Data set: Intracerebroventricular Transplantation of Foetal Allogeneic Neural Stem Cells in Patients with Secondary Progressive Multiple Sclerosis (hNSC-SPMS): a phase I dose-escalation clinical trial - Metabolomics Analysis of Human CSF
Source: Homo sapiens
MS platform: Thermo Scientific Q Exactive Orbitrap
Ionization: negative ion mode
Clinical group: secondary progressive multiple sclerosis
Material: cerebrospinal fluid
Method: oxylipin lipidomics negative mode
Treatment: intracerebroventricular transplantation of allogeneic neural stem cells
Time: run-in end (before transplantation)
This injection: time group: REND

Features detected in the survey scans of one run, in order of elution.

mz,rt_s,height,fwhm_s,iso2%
225.0014,96,2.3e4,2,-
205.9357,97,2.5e4,16,-
102.9475,97,9.8e4,141,-
249.1358,97,3.2e4,63,-
245.9834,97,3.0e4,51,-
217.8656,97,2.5e4,6,-
250.1199,97,2.3e4,8,-
175.0871,97,2.2e4,6,-
179.0709,97,2.2e4,14,-
163.0869,97,7.3e4,65,-
190.0618,97,3.0e4,23,-
257.1761,97,2.3e4,7,-
179.9357,98,1.3e5,56,-
156.0658,98,3.5e4,64,-
116.0342,98,2.3e4,26,-
141.9116,98,2.2e4,4,-
160.8919,98,6.4e4,76,-
233.1044,98,4.9e4,63,-
171.0769,98,4.2e4,61,-
210.0882,98,4.0e4,62,-
198.9360,98,2.7e4,60,-
251.1152,98,2.6e4,27,-
275.1517,98,2.5e4,27,-
146.9377,99,3.0e5,142,-
233.9467,99,6.1e4,72,-
143.0816,99,3.9e4,57,-
202.1081,99,2.9e4,68,-
196.8847,99,2.4e4,9,-
281.9686,99,2.3e4,8,-
207.9309,99,2.6e5,63,-
297.9011,99,3.1e4,36,-
154.9274,99,2.2e4,6,-
187.0065,99,9.2e4,12,-
352.8545,99,3.6e4,40,-
118.9651,99,2.4e4,32,-
141.0548,99,2.2e4,10,-
232.9978,100,4.8e4,147,-
176.9979,100,2.4e4,10,-
219.8454,100,2.4e4,10,-
239.9031,100,8.8e4,58,-
207.8365,100,6.3e4,37,-
157.0611,100,4.4e4,66,-
241.8922,100,3.7e4,39,-
258.9789,100,2.4e4,19,-
661.9977,100,2.3e4,7,-
162.8927,101,9.2e4,151,-
183.9124,101,5.3e4,49,-
236.1042,101,4.2e4,66,-
257.9139,101,4.0e4,53,-
185.0926,101,3.1e4,58,-
141.0296,101,2.9e4,39,-
163.0506,101,2.5e4,22,-
229.1444,101,2.3e4,4,-
179.8412,101,2.1e4,4,-
197.8075,101,7.9e4,29,-
191.0821,101,3.7e4,61,-
104.0422,101,2.5e4,29,-
195.0883,101,2.4e4,22,-
260.1156,101,2.3e4,11,-
225.0076,101,2.2e4,3,-
156.0770,101,2.1e4,8,-
221.1043,101,5.8e4,64,-
266.1515,101,2.2e4,3,-
153.0661,102,9.6e4,67,-
138.0663,102,8.3e4,67,-
174.0667,102,7.2e4,65,-
220.1091,102,6.9e4,64,-
197.0928,102,5.4e4,68,-
193.0978,102,4.5e4,62,-
198.0881,102,4.3e4,62,-
129.0659,102,3.8e4,61,-
195.0771,102,3.4e4,64,-
132.0445,102,2.3e4,19,-
171.9461,102,2.2e4,2,-
194.0931,102,1.2e5,65,-
307.8563,102,8.4e4,51,-
192.0774,102,6.9e4,64,-
232.1092,102,3.6e4,62,-
209.1042,102,3.3e4,58,-
174.0775,102,2.8e4,16,-
227.9126,102,2.2e4,11,-
138.0551,103,1.3e5,67,-
146.9224,103,7.0e4,5,-
151.0392,103,4.2e4,11,-
309.8567,103,3.1e4,33,-
136.0158,103,2.5e4,7,-
131.0605,103,4.5e4,66,-
202.9645,103,4.2e4,65,-
173.0461,103,4.0e4,28,-
255.1353,103,3.7e4,62,-
163.9406,103,2.3e4,27,-
170.8702,103,2.3e4,11,-
149.0712,103,1.5e5,67,-
231.9315,103,3.7e4,145,-
137.0458,103,2.8e4,23,-
196.0724,103,2.4e4,17,-
150.0664,104,3.0e5,69,-
145.9299,104,6.7e4,67,-
149.0348,104,2.7e4,23,-
218.9471,104,2.6e4,40,-
